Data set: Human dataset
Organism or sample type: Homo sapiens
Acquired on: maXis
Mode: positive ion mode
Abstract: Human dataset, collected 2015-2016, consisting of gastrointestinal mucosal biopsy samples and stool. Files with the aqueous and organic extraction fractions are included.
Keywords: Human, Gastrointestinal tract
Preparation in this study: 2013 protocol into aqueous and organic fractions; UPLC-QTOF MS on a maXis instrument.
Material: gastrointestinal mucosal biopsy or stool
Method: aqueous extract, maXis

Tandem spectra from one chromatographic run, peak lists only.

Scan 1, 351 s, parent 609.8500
Top (above 60% of base peak): 124.080, 133.086, 177.112 | High (25-60%): 102.067, 144.076, 146.094, 166.090, 188.102, 232.128 | Mid (5-25%): 210.115

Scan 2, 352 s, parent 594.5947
Top (above 60% of base peak): 133.086 | High (25-60%): 102.067, 124.080, 144.075, 146.070, 177.111, 479.243 | Mid (5-25%): 210.113, 221.140, 437.229

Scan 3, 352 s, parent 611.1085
Top (above 60% of base peak): 102.066, 133.086, 177.112 | High (25-60%): 146.095 | Mid (5-25%): 124.080, 144.076, 166.090, 188.103, 221.136, 609.333

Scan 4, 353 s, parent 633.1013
Top (above 60% of base peak): 633.101 | High (25-60%): 133.087, 144.077, 166.090, 177.112 | Mid (5-25%): 146.096, 188.103, 210.114, 631.348, 631.601

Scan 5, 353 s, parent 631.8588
Top (above 60% of base peak): 124.079, 133.085, 144.076, 177.113 | High (25-60%): 102.067, 146.093, 166.090, 168.106, 188.102, 221.137

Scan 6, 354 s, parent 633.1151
Top (above 60% of base peak): 102.067, 133.086, 177.111 | High (25-60%): 124.080, 144.076, 146.094 | Mid (5-25%): 155.098, 166.089, 168.106, 221.136

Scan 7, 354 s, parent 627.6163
Top (above 60% of base peak): 133.086, 144.076, 177.113 | High (25-60%): 102.067, 124.079, 166.089, 188.102 | Mid (5-25%): 210.115, 221.138, 232.131

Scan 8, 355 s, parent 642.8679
Top (above 60% of base peak): 133.086, 144.076, 177.112 | High (25-60%): 102.067, 124.080, 166.089, 221.137 | Mid (5-25%): 146.092, 188.103, 232.128

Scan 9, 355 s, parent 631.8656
Top (above 60% of base peak): 133.086, 177.112 | High (25-60%): 102.067, 124.080, 144.076 | Mid (5-25%): 146.093, 155.098, 166.088, 174.072, 221.138

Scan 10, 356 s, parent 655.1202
Top (above 60% of base peak): 133.085, 177.112, 655.111 | High (25-60%): 102.067, 124.079, 144.076, 146.093, 166.089 | Mid (5-25%): 155.098, 188.103

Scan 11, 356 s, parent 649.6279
Top (above 60% of base peak): 133.086, 177.110 | High (25-60%): 124.080, 144.075, 146.093, 166.090, 221.137 | Mid (5-25%): 102.067, 168.104, 188.102

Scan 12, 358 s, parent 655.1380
Top (above 60% of base peak): 133.085 | High (25-60%): 102.067, 124.080, 177.111 | Mid (5-25%): 144.076, 146.093, 155.099, 166.088, 221.138, 653.609

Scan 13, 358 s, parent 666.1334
Top (above 60% of base peak): 133.086 | High (25-60%): 102.066, 124.080, 146.094, 177.112 | Mid (5-25%): 144.076, 155.098, 166.090, 188.101, 221.137

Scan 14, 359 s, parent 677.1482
Top (above 60% of base peak): 133.085, 177.111 | High (25-60%): 102.066, 124.080, 144.076, 146.093 | Mid (5-25%): 155.098, 166.089, 188.102, 221.137

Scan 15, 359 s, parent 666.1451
Top (above 60% of base peak): 133.086 | High (25-60%): 102.067, 124.080, 144.076, 146.094, 177.112 | Mid (5-25%): 155.098, 166.089, 188.102, 221.137

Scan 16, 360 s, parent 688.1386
Top (above 60% of base peak): 133.086, 177.112, 688.134 | High (25-60%): 102.067, 124.080, 144.076, 146.094 | Mid (5-25%): 155.097, 166.090, 221.138

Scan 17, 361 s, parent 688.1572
Top (above 60% of base peak): 133.086, 177.111 | High (25-60%): 102.067, 124.080, 144.076, 146.093 | Mid (5-25%): 155.098, 166.089, 188.102, 221.139

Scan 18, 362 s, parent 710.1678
Top (above 60% of base peak): 133.086, 177.112 | High (25-60%): 102.067, 124.080, 146.093 | Mid (5-25%): 144.076, 155.098, 166.089, 188.102, 221.139

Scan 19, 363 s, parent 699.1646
Top (above 60% of base peak): 133.086, 177.112 | High (25-60%): 102.067, 124.080, 146.092, 155.098 | Mid (5-25%): 144.077, 166.089, 188.103, 221.138

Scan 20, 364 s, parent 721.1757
Top (above 60% of base peak): 133.086 | High (25-60%): 102.067, 124.080, 146.093, 177.112 | Mid (5-25%): 144.077, 155.098, 166.089, 168.106, 221.138

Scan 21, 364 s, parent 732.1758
Top (above 60% of base peak): 133.086, 177.112 | High (25-60%): 102.067, 124.080, 144.076, 146.093, 155.098 | Mid (5-25%): 166.089, 188.102, 221.137

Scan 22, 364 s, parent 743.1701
Top (above 60% of base peak): 133.086, 177.111, 743.166 | High (25-60%): 102.067, 124.080, 144.076, 166.089 | Mid (5-25%): 146.093, 155.098, 221.138

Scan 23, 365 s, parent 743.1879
Top (above 60% of base peak): 133.086, 177.112 | High (25-60%): 102.067, 124.080, 146.093, 155.098 | Mid (5-25%): 144.076, 166.090, 221.138, 741.662

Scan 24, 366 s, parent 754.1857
Top (above 60% of base peak): 133.086, 177.112 | High (25-60%): 102.067, 124.080, 144.076, 146.093, 166.090, 221.137 | Mid (5-25%): 155.099, 188.102

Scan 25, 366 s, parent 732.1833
Top (above 60% of base peak): 133.086, 177.112 | High (25-60%): 102.066, 124.080, 144.076, 146.094, 155.099 | Mid (5-25%): 166.090, 168.105, 221.138

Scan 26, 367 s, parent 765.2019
Top (above 60% of base peak): 133.086 | High (25-60%): 102.067, 124.080, 177.112 | Mid (5-25%): 144.076, 146.093, 155.098, 166.089, 188.102, 221.137

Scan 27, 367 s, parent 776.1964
Top (above 60% of base peak): 133.086, 177.112 | High (25-60%): 102.067, 124.080, 144.076, 146.093, 776.185 | Mid (5-25%): 155.099, 166.089, 221.138

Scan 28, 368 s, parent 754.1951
Top (above 60% of base peak): 133.085, 177.111 | High (25-60%): 102.068, 124.079, 144.076, 146.093 | Mid (5-25%): 155.098, 168.107, 210.114, 752.671

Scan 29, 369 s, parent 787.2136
Top (above 60% of base peak): 133.086, 177.111 | High (25-60%): 102.067, 124.080, 146.093, 166.089 | Mid (5-25%): 144.076, 155.099, 168.106, 221.138

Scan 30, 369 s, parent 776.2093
Top (above 60% of base peak): 133.086, 177.111 | High (25-60%): 102.067, 124.080, 155.099 | Mid (5-25%): 144.076, 146.093, 166.090, 188.102, 221.137

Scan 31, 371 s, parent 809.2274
Top (above 60% of base peak): 133.086, 177.112 | High (25-60%): 102.067, 124.080, 146.093 | Mid (5-25%): 144.077, 155.098, 166.089, 188.102, 221.138

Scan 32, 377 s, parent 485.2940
Top (above 60% of base peak): 133.086, 177.110 | High (25-60%): 102.068, 117.037, 124.080, 146.094, 161.062, 174.073, 233.070, 321.121

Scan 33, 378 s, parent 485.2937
Top (above 60% of base peak): 133.086, 139.032, 152.061, 177.112, 196.085 | High (25-60%): 102.067, 137.067, 145.016, 161.062, 174.073

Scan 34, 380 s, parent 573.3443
Top (above 60% of base peak): 133.085, 177.112 | High (25-60%): 102.067, 124.080, 144.076, 146.093 | Mid (5-25%): 131.059, 152.058, 166.089, 221.137

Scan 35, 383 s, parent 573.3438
Top (above 60% of base peak): 133.085, 177.112 | High (25-60%): 102.067, 124.080, 144.076, 146.093 | Mid (5-25%): 131.059, 166.089, 168.107, 174.073

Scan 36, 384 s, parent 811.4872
Top (above 60% of base peak): 133.085, 144.076, 166.088, 177.113 | High (25-60%): 102.066, 124.080, 146.091, 155.099, 210.115, 221.137

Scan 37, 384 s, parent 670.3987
Top (above 60% of base peak): 133.086, 177.112 | High (25-60%): 102.067, 124.080, 144.076, 146.093, 166.090, 188.101 | Mid (5-25%): 155.099, 221.136

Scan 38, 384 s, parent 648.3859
Top (above 60% of base peak): 133.086, 177.112 | High (25-60%): 102.067, 124.080, 144.076 | Mid (5-25%): 146.094, 155.098, 166.089, 188.102, 221.139

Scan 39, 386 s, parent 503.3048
Top (above 60% of base peak): 133.085, 174.071, 177.111 | High (25-60%): 102.067, 124.080, 131.059, 144.076, 189.045, 196.085, 233.071

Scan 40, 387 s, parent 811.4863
Top (above 60% of base peak): 133.086, 177.111 | High (25-60%): 144.076, 155.099, 166.090, 232.129 | Mid (5-25%): 124.079, 146.095, 188.104, 221.135

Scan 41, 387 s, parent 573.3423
Top (above 60% of base peak): 102.068, 124.080, 133.086, 146.093, 177.113 | High (25-60%): 144.076, 152.060, 166.088, 196.086, 233.070

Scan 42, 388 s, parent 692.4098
Top (above 60% of base peak): 133.086, 177.113 | High (25-60%): 102.067, 124.081, 144.076, 146.093, 166.090 | Mid (5-25%): 155.097, 188.103, 221.137

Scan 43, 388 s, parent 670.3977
Top (above 60% of base peak): 133.086, 177.111 | High (25-60%): 102.066, 124.079, 144.076, 146.094, 155.098, 166.089, 188.101, 221.137

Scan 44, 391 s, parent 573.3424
Top (above 60% of base peak): 102.066, 133.085, 177.112 | High (25-60%): 124.080, 144.077, 146.092, 166.089, 188.103 | Mid (5-25%): 131.059, 174.070

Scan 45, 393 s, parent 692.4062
Top (above 60% of base peak): 124.080, 133.085 | High (25-60%): 102.067, 144.075, 146.092, 166.088, 177.112, 188.101, 277.098, 540.003

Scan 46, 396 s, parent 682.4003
Top (above 60% of base peak): 133.085, 177.112 | High (25-60%): 102.068, 124.080, 144.077, 146.093, 166.088, 221.136, 622.034 | Mid (5-25%): 188.103

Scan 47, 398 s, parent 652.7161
Top (above 60% of base peak): 124.080, 133.085, 177.112 | High (25-60%): 102.067, 144.078, 146.092, 152.060, 166.091, 232.130, 393.226

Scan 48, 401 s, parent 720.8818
Top (above 60% of base peak): 129.101, 133.087 | High (25-60%): 120.082, 146.095, 173.126, 199.105, 209.104, 249.121, 386.198, 397.202

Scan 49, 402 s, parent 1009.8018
Top (above 60% of base peak): 120.081, 129.102 | High (25-60%): 216.096, 259.106, 630.920, 716.444, 823.503, 824.005, 840.381, 889.530

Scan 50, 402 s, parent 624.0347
Top (above 60% of base peak): 622.029 | Mid (5-25%): 540.005 | Low (below 5%): 475.992, 477.986, 558.016

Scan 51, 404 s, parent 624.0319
Top (above 60% of base peak): 622.029 | Mid (5-25%): 477.989, 540.006 | Low (below 5%): 475.993, 558.016

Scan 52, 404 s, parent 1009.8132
Top (above 60% of base peak): 120.080, 216.095 | High (25-60%): 129.102, 259.107, 716.439, 823.502, 824.013, 996.569, 997.073 | Mid (5-25%): 773.487

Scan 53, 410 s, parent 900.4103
Top (above 60% of base peak): 129.103 | High (25-60%): 120.081, 130.066, 136.074, 159.091 | Mid (5-25%): 110.071, 213.085, 226.121, 242.153, 812.769

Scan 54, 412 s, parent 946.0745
Top (above 60% of base peak): 120.080, 129.100 | High (25-60%): 121.085, 186.123, 216.098, 259.103, 277.120, 716.441, 773.476, 889.518

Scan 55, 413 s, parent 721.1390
Top (above 60% of base peak): 129.101 | High (25-60%): 102.058, 110.070, 120.079, 136.074, 159.088, 197.120, 209.140, 226.116, 357.208

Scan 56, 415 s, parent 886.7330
Top (above 60% of base peak): 120.079, 129.102 | High (25-60%): 102.053, 110.072, 121.084, 136.076, 201.122, 216.098, 286.140, 716.938

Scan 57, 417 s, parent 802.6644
Top (above 60% of base peak): 120.081, 129.102 | High (25-60%): 110.073, 130.061, 136.074, 159.092, 181.094, 183.148, 185.092, 187.107

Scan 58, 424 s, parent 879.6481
Top (above 60% of base peak): 120.079, 129.102 | High (25-60%): 136.074, 169.132, 205.100, 216.096, 226.122, 477.237, 630.409, 832.508

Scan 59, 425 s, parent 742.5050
Top (above 60% of base peak): 120.080 | High (25-60%): 102.054, 129.102, 136.075, 155.080, 173.128, 205.101 | Mid (5-25%): 110.069, 187.143, 716.948

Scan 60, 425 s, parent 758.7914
Top (above 60% of base peak): 129.102 | High (25-60%): 110.070, 120.079, 136.076, 226.151, 237.127, 242.151, 254.107, 300.150, 364.207

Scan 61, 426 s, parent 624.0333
Top (above 60% of base peak): 622.028 | Mid (5-25%): 477.988, 540.006, 558.017 | Low (below 5%): 393.969, 455.986, 475.993

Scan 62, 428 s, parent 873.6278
Top (above 60% of base peak): 129.102, 136.075, 159.091 | High (25-60%): 110.071, 120.080, 183.149, 213.089, 223.107, 270.182, 812.434

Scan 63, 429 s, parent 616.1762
Top (above 60% of base peak): 616.174 | High (25-60%): 557.162 | Mid (5-25%): 498.157, 499.142, 558.166, 614.179 | Low (below 5%): 177.112, 543.164, 555.162, 559.157

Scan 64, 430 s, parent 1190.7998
Top (above 60% of base peak): 120.079, 244.092, 357.138, 470.223 | High (25-60%): 129.098, 133.061, 191.103, 229.079, 246.108, 340.150

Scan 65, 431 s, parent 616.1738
Top (above 60% of base peak): 616.174 | High (25-60%): 557.161 | Mid (5-25%): 558.166, 614.179 | Low (below 5%): 476.017, 498.147, 555.172, 559.169

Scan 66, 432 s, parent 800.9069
Top (above 60% of base peak): 120.080, 129.102, 136.074, 159.090 | High (25-60%): 141.101, 171.108, 185.162, 199.067, 201.120, 229.101

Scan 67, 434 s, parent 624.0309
Top (above 60% of base peak): 622.029 | Mid (5-25%): 477.988, 540.005, 558.015 | Low (below 5%): 393.970, 455.985, 475.993

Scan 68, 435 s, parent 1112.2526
Top (above 60% of base peak): 120.080, 129.102, 244.093, 357.139 | High (25-60%): 133.059, 136.073, 191.106, 227.106, 358.136, 470.224

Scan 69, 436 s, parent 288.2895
Top (above 60% of base peak): 288.288 | Mid (5-25%): 92.964, 106.086, 135.040, 137.059, 153.921, 197.912, 207.065, 216.000, 267.931

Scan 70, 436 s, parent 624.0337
Top (above 60% of base peak): 622.028 | Mid (5-25%): 540.005 | Low (below 5%): 393.970, 477.989, 558.016

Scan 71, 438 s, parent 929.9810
Top (above 60% of base peak): 129.101 | High (25-60%): 120.082, 133.061, 136.076, 157.095, 159.092, 201.088, 500.234, 746.072, 813.088

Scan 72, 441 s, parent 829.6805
Top (above 60% of base peak): 120.081, 129.102, 136.074, 159.093 | High (25-60%): 110.072, 198.086, 228.136, 286.143, 617.316, 716.935

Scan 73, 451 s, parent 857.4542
Top (above 60% of base peak): 129.102, 159.091 | High (25-60%): 110.072, 120.081, 136.074, 187.071, 199.104, 242.149, 272.160, 280.139

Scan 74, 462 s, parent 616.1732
Top (above 60% of base peak): 616.175 | High (25-60%): 557.164 | Mid (5-25%): 498.151, 555.163, 558.167, 614.173 | Low (below 5%): 144.069, 393.962, 543.145, 559.153

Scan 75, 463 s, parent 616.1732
Top (above 60% of base peak): 616.174 | High (25-60%): 557.162 | Mid (5-25%): 102.069, 331.206, 498.147, 558.163, 614.178 | Low (below 5%): 350.900, 499.149, 559.161

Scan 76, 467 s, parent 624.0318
Top (above 60% of base peak): 622.028 | Mid (5-25%): 540.005 | Low (below 5%): 477.990, 558.015

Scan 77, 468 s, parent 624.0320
Top (above 60% of base peak): 622.028 | Mid (5-25%): 477.990, 540.006 | Low (below 5%): 475.994, 558.016

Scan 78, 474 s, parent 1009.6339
Top (above 60% of base peak): 129.102, 215.139, 244.093, 314.115, 315.128, 794.402 | High (25-60%): 221.132, 326.170, 426.263, 907.487

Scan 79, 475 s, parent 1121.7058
Top (above 60% of base peak): 136.074, 183.149, 204.133, 211.143, 326.168, 794.401 | High (25-60%): 217.062, 355.233, 908.470, 1091.597

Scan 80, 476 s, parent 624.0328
Top (above 60% of base peak): 622.029 | Mid (5-25%): 477.989, 540.005 | Low (below 5%): 393.971, 475.991, 558.016

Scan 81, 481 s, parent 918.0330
Top (above 60% of base peak): 120.081, 129.104 | High (25-60%): 136.076, 183.149, 211.144, 240.134, 284.196, 326.166, 525.269, 794.386

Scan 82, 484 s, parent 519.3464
Top (above 60% of base peak): 184.074, 519.348 | Mid (5-25%): 104.107, 209.932, 229.978, 252.269, 260.850, 277.985, 340.022, 482.417

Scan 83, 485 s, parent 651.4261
Top (above 60% of base peak): 651.430 | Mid (5-25%): 190.134, 288.965, 342.135, 344.883, 351.833, 365.107, 478.970, 536.939, 561.088

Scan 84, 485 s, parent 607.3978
Top (above 60% of base peak): 607.400 | Mid (5-25%): 97.995, 204.068, 222.839, 379.181, 408.941, 437.490, 500.733, 522.615, 605.527

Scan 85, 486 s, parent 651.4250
Top (above 60% of base peak): 651.426 | Mid (5-25%): 102.073, 129.098, 144.069, 270.144, 449.342, 457.810, 557.577, 613.344, 622.020

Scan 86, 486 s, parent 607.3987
Top (above 60% of base peak): 607.404 | Mid (5-25%): 104.071, 122.084, 214.105, 241.123, 341.065, 362.026, 455.127, 530.433, 557.036

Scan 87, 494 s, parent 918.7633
Top (above 60% of base peak): 120.082, 129.102, 136.076, 211.142, 216.139, 242.153, 315.129 | High (25-60%): 204.134, 234.121, 326.171

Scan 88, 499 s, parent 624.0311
Top (above 60% of base peak): 622.029 | Mid (5-25%): 540.004 | Low (below 5%): 393.970, 477.988, 558.014, 624.034

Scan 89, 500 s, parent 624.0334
Top (above 60% of base peak): 622.029 | Mid (5-25%): 477.988, 540.005 | Low (below 5%): 558.016, 624.031

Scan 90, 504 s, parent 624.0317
Top (above 60% of base peak): 622.029 | Mid (5-25%): 477.989, 540.005 | Low (below 5%): 455.985, 558.015

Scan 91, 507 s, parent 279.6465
Top (above 60% of base peak): 162.946, 184.071 | High (25-60%): 104.107, 112.989, 124.996, 136.931, 180.956, 192.955 | Mid (5-25%): 118.919, 198.967

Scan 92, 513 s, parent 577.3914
Top (above 60% of base peak): 577.390 | Mid (5-25%): 104.106, 124.085, 267.706, 295.199 | Low (below 5%): 336.932, 353.957, 467.198, 482.877, 530.177

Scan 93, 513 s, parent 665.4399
Top (above 60% of base peak): 665.443 | High (25-60%): 622.027 | Mid (5-25%): 144.124, 154.047, 177.107, 231.783, 465.885, 496.000, 534.829, 599.695

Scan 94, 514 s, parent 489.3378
Top (above 60% of base peak): 489.338 | Low (below 5%): 189.013, 250.931, 276.716, 356.959, 361.205, 378.814, 421.954, 427.298, 487.181

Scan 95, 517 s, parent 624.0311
Top (above 60% of base peak): 622.029 | Mid (5-25%): 540.005 | Low (below 5%): 475.993, 477.989, 558.017

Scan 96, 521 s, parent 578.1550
Top (above 60% of base peak): 104.108, 158.039, 240.098, 296.058 | High (25-60%): 155.011, 184.071, 268.152, 431.193, 459.240, 478.259

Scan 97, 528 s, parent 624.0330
Top (above 60% of base peak): 622.029 | Mid (5-25%): 477.988, 540.006 | Low (below 5%): 393.970, 475.993, 558.014, 624.031

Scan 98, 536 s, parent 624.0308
Top (above 60% of base peak): 622.029 | Mid (5-25%): 477.989, 540.006 | Low (below 5%): 475.995, 558.017

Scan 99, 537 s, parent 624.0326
Top (above 60% of base peak): 622.029 | Mid (5-25%): 540.005 | Low (below 5%): 393.969, 455.987, 477.989, 558.016

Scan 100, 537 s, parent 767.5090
Top (above 60% of base peak): 767.509 | Mid (5-25%): 173.131, 184.075, 340.665, 500.241, 514.472, 517.741, 523.358, 677.354, 733.886

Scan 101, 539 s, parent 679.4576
Top (above 60% of base peak): 679.459 | Mid (5-25%): 622.027 | Low (below 5%): 104.106, 106.112, 184.072, 279.830, 365.078, 423.694, 436.347, 558.325

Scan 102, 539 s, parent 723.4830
Top (above 60% of base peak): 723.487 | Mid (5-25%): 104.110, 647.679 | Low (below 5%): 191.770, 196.113, 271.894, 299.154, 548.093, 566.448, 664.598

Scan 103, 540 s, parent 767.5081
Top (above 60% of base peak): 767.506 | Mid (5-25%): 133.084, 167.088, 211.146, 215.093, 226.116, 385.662, 420.749, 526.303, 603.062

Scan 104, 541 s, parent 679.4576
Top (above 60% of base peak): 679.458 | Mid (5-25%): 104.105, 500.760, 622.025 | Low (below 5%): 139.033, 214.074, 461.501, 485.254, 504.969, 530.090

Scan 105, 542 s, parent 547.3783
Top (above 60% of base peak): 547.381 | Mid (5-25%): 184.072, 485.256 | Low (below 5%): 125.002, 145.079, 146.980, 256.897, 336.417, 451.215, 486.258

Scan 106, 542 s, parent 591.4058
Top (above 60% of base peak): 591.406 | Mid (5-25%): 130.993, 184.075 | Low (below 5%): 111.074, 166.101, 238.061, 268.938, 272.823, 496.737, 502.244

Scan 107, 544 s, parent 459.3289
Top (above 60% of base peak): 459.326 | Mid (5-25%): 292.295 | Low (below 5%): 138.126, 318.675, 333.139, 334.143, 352.158, 383.051, 388.175, 417.241

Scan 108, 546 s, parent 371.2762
Top (above 60% of base peak): 371.275 | Mid (5-25%): 100.966, 120.979, 165.000, 208.965, 243.928, 269.943, 289.077, 324.327, 353.961

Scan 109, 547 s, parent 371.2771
Top (above 60% of base peak): 371.277 | Mid (5-25%): 136.924, 208.933, 249.961, 251.922, 254.132, 296.988, 297.994, 301.170, 309.952

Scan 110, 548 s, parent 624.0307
Top (above 60% of base peak): 622.029 | Mid (5-25%): 477.987, 540.005 | Low (below 5%): 393.970, 558.016, 624.032

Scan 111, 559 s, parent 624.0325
Top (above 60% of base peak): 622.028 | Mid (5-25%): 540.005 | Low (below 5%): 477.990, 558.016

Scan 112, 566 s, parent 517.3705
Top (above 60% of base peak): 517.369 | Mid (5-25%): 146.069, 208.123, 212.940, 233.152, 312.017, 334.977, 344.958, 359.222, 422.016

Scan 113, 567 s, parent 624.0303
Top (above 60% of base peak): 622.029 | Mid (5-25%): 477.989, 540.005 | Low (below 5%): 475.994, 558.015

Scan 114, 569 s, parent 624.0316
Top (above 60% of base peak): 622.030 | Mid (5-25%): 477.989, 540.005, 558.017

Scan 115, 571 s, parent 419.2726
Top (above 60% of base peak): 419.272 | Mid (5-25%): 157.975, 242.928, 293.133, 297.213, 336.859, 340.316, 348.192, 348.987, 395.962

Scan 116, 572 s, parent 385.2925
Top (above 60% of base peak): 385.290 | Mid (5-25%): 121.011, 127.993, 142.942, 147.003, 167.974, 287.948, 300.000, 327.025, 374.943

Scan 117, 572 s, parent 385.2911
Top (above 60% of base peak): 385.290 | Mid (5-25%): 131.089, 152.889, 227.174, 231.868, 303.176, 313.934, 317.214, 331.123, 335.946

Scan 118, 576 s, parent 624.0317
Top (above 60% of base peak): 622.028 | Mid (5-25%): 540.005 | Low (below 5%): 455.986, 477.989, 558.017
